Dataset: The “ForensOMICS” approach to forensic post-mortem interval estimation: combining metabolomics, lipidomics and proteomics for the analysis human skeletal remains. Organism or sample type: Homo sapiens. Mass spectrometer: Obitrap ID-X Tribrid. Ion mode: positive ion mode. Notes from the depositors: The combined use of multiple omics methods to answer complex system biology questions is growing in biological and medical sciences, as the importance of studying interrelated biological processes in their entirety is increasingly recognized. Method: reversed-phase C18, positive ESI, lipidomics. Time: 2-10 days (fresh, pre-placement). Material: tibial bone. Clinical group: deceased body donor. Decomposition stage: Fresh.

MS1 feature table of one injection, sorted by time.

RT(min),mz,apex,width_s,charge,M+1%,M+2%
14.45,820.7398,6.2e5,8,-,-,-
14.45,907.7775,6.0e5,6,-,-,-
14.45,908.7879,5.9e5,2,-,-,-
14.49,508.9958,5.3e5,23,-,-,-
14.56,644.4106,5.6e5,19,-,-,-
14.58,932.1388,8.3e5,10,-,-,-
14.58,639.9474,5.6e5,8,-,-,-
14.59,754.4761,7.7e5,4,-,-,-
14.59,577.8700,5.4e5,10,-,-,-
14.60,504.3688,1.3e6,3,-,-,-
14.60,599.8829,7.4e5,5,2,51,-
14.60,863.5378,6.2e5,15,-,-,-
14.61,874.7861,1.9e6,7,-,-,-
14.61,848.7704,1.5e6,5,-,-,-
14.61,890.7803,1.2e6,2,1,41,-
14.61,906.7756,1.1e6,3,-,-,-
14.61,523.3370,1.1e6,9,-,-,-
14.61,627.1034,1.0e6,8,-,-,-
14.61,820.7396,1.0e6,6,-,-,-
14.61,656.7887,9.2e5,4,-,-,-
14.61,908.7882,8.1e5,4,-,-,-
14.61,892.7942,7.0e5,4,-,-,-
14.61,918.8112,6.5e5,6,-,-,-
14.61,932.7913,6.1e5,5,-,-,-
14.61,847.7590,6.1e5,7,-,-,-
14.61,872.7712,6.0e5,7,1,85,-
14.61,916.7960,6.0e5,5,-,-,-
14.61,822.7540,5.8e5,5,-,-,-
14.61,684.4753,5.4e5,13,-,-,-
14.61,946.6560,8.2e5,13,-,-,-
14.61,841.5248,7.8e5,10,-,-,-
14.61,705.9865,7.1e5,5,-,-,-
14.61,990.1816,7.0e5,10,-,-,-
14.61,555.3548,6.3e5,11,-,-,-
14.61,710.4940,5.3e5,8,-,-,-
14.61,611.7239,5.3e5,15,-,-,-
14.65,598.4209,9.6e5,9,-,-,-
14.65,931.6373,8.0e5,11,1,46,-
14.65,709.8243,6.1e5,10,-,-,-
14.68,617.9343,7.0e5,5,-,-,-
14.68,583.0769,2.1e6,10,1,16,-
14.68,504.3686,1.6e6,6,-,-,-
14.68,642.1130,1.1e6,2,-,-,-
14.68,495.0250,8.3e5,8,-,-,-
14.69,582.0383,7.9e5,14,-,-,-
14.69,710.4498,6.9e5,8,-,-,-
14.73,849.7736,1.0e6,6,-,-,-
14.73,872.7705,8.3e5,16,1,58,-
14.74,876.8006,1.5e6,4,-,-,-
14.74,906.7750,1.5e6,3,1,73,-
14.74,890.7800,1.4e6,6,-,-,-
14.74,918.8115,7.6e5,3,-,-,-
14.74,904.7579,5.4e5,8,-,-,-
14.75,846.7545,1.1e6,4,-,-,-
14.76,479.3110,6.8e5,22,-,-,-
14.76,853.7268,6.7e5,7,-,-,-
14.80,875.7898,1.7e6,3,-,-,-
14.80,908.7884,1.1e6,6,-,-,-
14.80,891.7836,1.1e6,4,-,-,-
14.80,934.8051,9.7e5,6,-,-,-
14.80,933.7947,5.6e5,12,-,-,-
14.84,1096.7939,2.2e6,2,-,-,-
14.84,683.9732,6.5e5,9,-,-,-
14.84,728.5008,5.6e5,3,-,-,-
14.92,710.1587,5.3e5,9,-,-,-
